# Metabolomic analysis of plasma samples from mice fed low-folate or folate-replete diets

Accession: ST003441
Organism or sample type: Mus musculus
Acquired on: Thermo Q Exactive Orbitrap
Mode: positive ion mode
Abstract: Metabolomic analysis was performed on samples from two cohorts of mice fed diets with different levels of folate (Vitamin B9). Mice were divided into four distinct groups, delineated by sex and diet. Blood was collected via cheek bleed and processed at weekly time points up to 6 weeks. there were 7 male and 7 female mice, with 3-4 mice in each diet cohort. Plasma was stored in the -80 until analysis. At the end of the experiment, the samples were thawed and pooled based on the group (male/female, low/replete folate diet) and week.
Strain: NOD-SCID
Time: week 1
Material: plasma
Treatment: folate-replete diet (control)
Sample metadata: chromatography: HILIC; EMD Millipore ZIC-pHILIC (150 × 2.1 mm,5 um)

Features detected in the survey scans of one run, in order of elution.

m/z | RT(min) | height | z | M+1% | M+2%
870.560 | 7.10 | 8.2e5 | - | - | -
84.081 | 7.10 | 7.5e5 | - | - | -
870.416 | 7.10 | 4.5e5 | 1 | 39 | -
194.118 | 7.10 | 3.9e5 | - | - | -
893.862 | 7.10 | 2.4e5 | - | - | -
89.618 | 7.10 | 1.9e5 | - | - | -
341.173 | 7.10 | 1.9e5 | - | - | -
745.254 | 7.10 | 1.8e5 | - | - | -
730.370 | 7.10 | 1.7e5 | - | - | -
871.133 | 7.12 | 4.6e5 | - | - | -
257.074 | 7.12 | 4.0e5 | - | - | -
178.107 | 7.12 | 3.6e5 | - | - | -
212.081 | 7.12 | 3.0e5 | - | - | -
118.080 | 7.12 | 2.4e5 | - | - | -
273.048 | 7.12 | 1.9e5 | - | - | -
877.768 | 7.12 | 1.5e5 | - | - | -
278.065 | 7.12 | 1.4e5 | - | - | -
733.555 | 7.12 | 1.4e5 | - | - | -
87.063 | 7.12 | 1.3e5 | - | - | -
814.686 | 7.12 | 1.2e5 | - | - | -
262.091 | 7.14 | 5.4e5 | - | - | -
500.296 | 7.14 | 3.9e5 | - | - | -
735.260 | 7.14 | 3.3e5 | - | - | -
84.508 | 7.14 | 2.4e5 | - | - | -
90.066 | 7.14 | 2.0e5 | - | - | -
184.108 | 7.14 | 1.8e5 | - | - | -
980.763 | 7.14 | 1.6e5 | - | - | -
317.110 | 7.14 | 1.3e5 | - | - | -
89.729 | 7.14 | 9.8e4 | - | - | -
927.573 | 7.16 | 1.0e6 | - | - | -
118.082 | 7.16 | 6.2e5 | - | - | -
118.052 | 7.16 | 5.7e5 | - | - | -
910.683 | 7.16 | 3.5e5 | - | - | -
283.126 | 7.16 | 3.4e5 | - | - | -
781.754 | 7.16 | 2.9e5 | - | - | -
927.908 | 7.16 | 2.8e5 | - | - | -
731.259 | 7.16 | 2.2e5 | 1 | 43 | -
150.027 | 7.16 | 2.1e5 | - | - | -
226.180 | 7.16 | 1.0e5 | - | - | -
273.041 | 7.18 | 5.0e5 | - | - | -
96.081 | 7.18 | 4.2e5 | - | - | -
221.034 | 7.18 | 3.3e5 | - | - | -
275.039 | 7.18 | 2.2e5 | - | - | -
80.049 | 7.18 | 2.2e5 | - | - | -
73.078 | 7.18 | 1.9e5 | - | - | -
87.175 | 7.18 | 1.9e5 | - | - | -
87.511 | 7.18 | 1.8e5 | - | - | -
202.065 | 7.18 | 1.7e5 | - | - | -
421.200 | 7.18 | 1.5e5 | - | - | -
222.109 | 7.18 | 1.3e5 | - | - | -
774.595 | 7.18 | 1.1e5 | - | - | -
927.796 | 7.20 | 9.8e5 | - | - | -
927.685 | 7.20 | 8.8e5 | - | - | -
911.435 | 7.20 | 3.9e5 | - | - | -
176.128 | 7.20 | 3.9e5 | - | - | -
872.705 | 7.20 | 3.5e5 | - | - | -
232.014 | 7.20 | 3.1e5 | - | - | -
926.905 | 7.20 | 3.0e5 | - | - | -
356.218 | 7.20 | 2.3e5 | - | - | -
170.100 | 7.20 | 1.6e5 | - | - | -
422.184 | 7.20 | 1.4e5 | - | - | -
76.088 | 7.20 | 1.4e5 | - | - | -
196.064 | 7.20 | 1.3e5 | - | - | -
84.620 | 7.20 | 1.2e5 | - | - | -
296.079 | 7.20 | 1.2e5 | - | - | -
90.177 | 7.20 | 1.2e5 | - | - | -
731.604 | 7.20 | 1.1e5 | - | - | -
834.415 | 7.22 | 7.2e5 | - | - | -
374.213 | 7.22 | 5.2e5 | - | - | -
162.050 | 7.22 | 4.9e5 | - | - | -
84.396 | 7.22 | 2.6e5 | - | - | -
86.951 | 7.22 | 2.6e5 | - | - | -
207.019 | 7.22 | 2.5e5 | - | - | -
223.033 | 7.22 | 2.4e5 | - | - | -
109.076 | 7.22 | 1.7e5 | - | - | -
396.195 | 7.22 | 1.4e5 | - | - | -
800.613 | 7.22 | 1.4e5 | - | - | -
81.045 | 7.22 | 1.2e5 | - | - | -
768.587 | 7.22 | 9.7e4 | - | - | -
89.842 | 7.22 | 8.9e4 | - | - | -
689.557 | 7.22 | 8.9e4 | - | - | -
118.119 | 7.24 | 5.1e5 | - | - | -
159.113 | 7.24 | 4.9e5 | - | - | -
873.706 | 7.24 | 4.6e5 | - | - | -
123.097 | 7.24 | 4.4e5 | - | - | -
119.083 | 7.24 | 4.2e5 | - | - | -
118.101 | 7.24 | 1.9e5 | - | - | -
298.161 | 7.24 | 1.9e5 | - | - | -
72.097 | 7.24 | 1.9e5 | - | - | -
380.227 | 7.24 | 1.5e5 | - | - | -
74.060 | 7.24 | 1.1e5 | - | - | -
775.245 | 7.24 | 1.1e5 | - | - | -
81.472 | 7.24 | 1.1e5 | - | - | -
175.090 | 7.24 | 9.4e4 | - | - | -
927.128 | 7.26 | 1.1e6 | 3 | 94 | -
227.139 | 7.26 | 9.3e5 | - | - | -
764.244 | 7.26 | 4.5e5 | - | - | -
878.439 | 7.26 | 3.0e5 | - | - | -
175.023 | 7.26 | 2.5e5 | - | - | -
251.054 | 7.26 | 1.9e5 | - | - | -
89.618 | 7.26 | 1.6e5 | - | - | -
249.127 | 7.26 | 1.5e5 | - | - | -
131.107 | 7.26 | 1.3e5 | - | - | -
301.111 | 7.26 | 1.1e5 | - | - | -
734.257 | 7.28 | 1.1e6 | - | - | -
835.016 | 7.28 | 8.3e5 | - | - | -
927.016 | 7.28 | 8.2e5 | - | - | -
872.848 | 7.28 | 8.0e5 | - | - | -
893.575 | 7.28 | 7.0e5 | - | - | -
910.432 | 7.28 | 2.4e5 | 2 | 167 | -
871.417 | 7.28 | 2.1e5 | - | - | -
739.268 | 7.28 | 2.1e5 | - | - | -
304.175 | 7.28 | 1.8e5 | - | - | -
794.603 | 7.28 | 1.5e5 | - | - | -
619.184 | 7.28 | 1.1e5 | - | - | -
171.099 | 7.28 | 1.0e5 | - | - | -
764.118 | 7.30 | 4.6e5 | 2 | 58 | -
876.550 | 7.30 | 2.8e5 | - | - | -
171.090 | 7.30 | 2.5e5 | - | - | -
252.048 | 7.30 | 1.9e5 | - | - | -
835.217 | 7.30 | 1.4e5 | - | - | -
873.565 | 7.32 | 8.1e5 | - | - | -
876.661 | 7.32 | 4.2e5 | 3 | 100 | -
911.184 | 7.32 | 2.7e5 | - | - | -
789.295 | 7.32 | 1.7e5 | - | - | -
228.142 | 7.32 | 1.3e5 | - | - | -
423.183 | 7.32 | 1.1e5 | - | - | -
203.223 | 7.32 | 1.1e5 | - | - | -
190.107 | 7.32 | 1.0e5 | - | - | -
834.516 | 7.34 | 8.2e5 | - | - | -
764.369 | 7.34 | 3.9e5 | - | - | -
781.377 | 7.34 | 3.4e5 | - | - | -
873.852 | 7.34 | 2.9e5 | - | - | -
834.316 | 7.34 | 2.8e5 | - | - | -
759.014 | 7.34 | 2.5e5 | - | - | -
175.071 | 7.34 | 2.1e5 | - | - | -
781.502 | 7.34 | 2.0e5 | - | - | -
277.089 | 7.34 | 1.5e5 | - | - | -
158.045 | 7.34 | 1.4e5 | - | - | -
892.717 | 7.36 | 8.7e5 | - | - | -
306.080 | 7.36 | 8.6e5 | 1 | 13 | -
834.816 | 7.36 | 7.6e5 | - | - | -
876.884 | 7.36 | 4.4e5 | - | - | -
763.993 | 7.36 | 4.4e5 | - | - | -
322.054 | 7.36 | 3.3e5 | - | - | -
878.553 | 7.36 | 2.4e5 | - | - | -
969.473 | 7.36 | 1.9e5 | - | - | -
878.102 | 7.36 | 1.7e5 | - | - | -
856.580 | 7.36 | 1.5e5 | - | - | -
192.074 | 7.36 | 1.3e5 | - | - | -
872.992 | 7.38 | 1.1e6 | - | - | -
834.715 | 7.38 | 9.6e5 | - | - | -
876.773 | 7.38 | 6.3e5 | - | - | -
187.108 | 7.38 | 3.8e5 | - | - | -
835.116 | 7.38 | 3.5e5 | - | - | -
127.050 | 7.38 | 2.7e5 | - | - | -
194.886 | 7.38 | 9.6e4 | - | - | -
834.916 | 7.40 | 6.1e5 | - | - | -
878.663 | 7.40 | 2.9e5 | - | - | -
781.252 | 7.40 | 2.4e5 | - | - | -
966.580 | 7.40 | 2.3e5 | - | - | -
986.492 | 7.40 | 1.8e5 | - | - | -
986.117 | 7.40 | 1.3e5 | - | - | -
99.238 | 7.40 | 9.2e4 | - | - | -
116.065 | 7.42 | 5.4e5 | - | - | -
155.010 | 7.42 | 4.5e5 | - | - | -
969.918 | 7.42 | 2.5e5 | - | - | -
878.773 | 7.42 | 2.3e5 | - | - | -
234.918 | 7.42 | 1.3e5 | - | - | -
160.034 | 7.44 | 8.2e5 | - | - | -
116.062 | 7.44 | 4.2e5 | - | - | -
781.627 | 7.44 | 2.4e5 | - | - | -
138.053 | 7.46 | 7.0e5 | - | - | -
737.252 | 7.46 | 6.3e5 | 1 | 33 | -
144.066 | 7.46 | 1.8e5 | - | - | -
782.005 | 7.46 | 1.6e5 | - | - | -
107.619 | 7.46 | 1.5e5 | - | - | -
163.111 | 7.46 | 1.5e5 | - | - | -
220.093 | 7.46 | 1.4e5 | - | - | -
84.508 | 7.46 | 1.2e5 | - | - | -
221.017 | 7.48 | 5.8e5 | - | - | -
121.087 | 7.48 | 3.8e5 | - | - | -
368.166 | 7.48 | 3.1e5 | - | - | -
194.048 | 7.48 | 2.4e5 | - | - | -
309.949 | 7.48 | 2.3e5 | - | - | -
374.180 | 7.48 | 2.0e5 | - | - | -
225.033 | 7.48 | 1.8e5 | - | - | -
895.863 | 7.48 | 1.8e5 | - | - | -
107.595 | 7.48 | 1.3e5 | - | - | -
107.607 | 7.48 | 1.2e5 | - | - | -
729.243 | 7.50 | 2.4e5 | 1 | 64 | -
74.072 | 7.50 | 2.2e5 | - | - | -
873.993 | 7.50 | 1.9e5 | - | - | -
416.028 | 7.50 | 1.8e5 | - | - | -
82.014 | 7.50 | 1.8e5 | - | - | -
988.249 | 7.50 | 1.7e5 | - | - | -
981.925 | 7.50 | 1.7e5 | - | - | -
192.888 | 7.50 | 1.2e5 | - | - | -
74.096 | 7.50 | 1.1e5 | - | - | -
160.097 | 7.52 | 1.1e6 | - | - | -
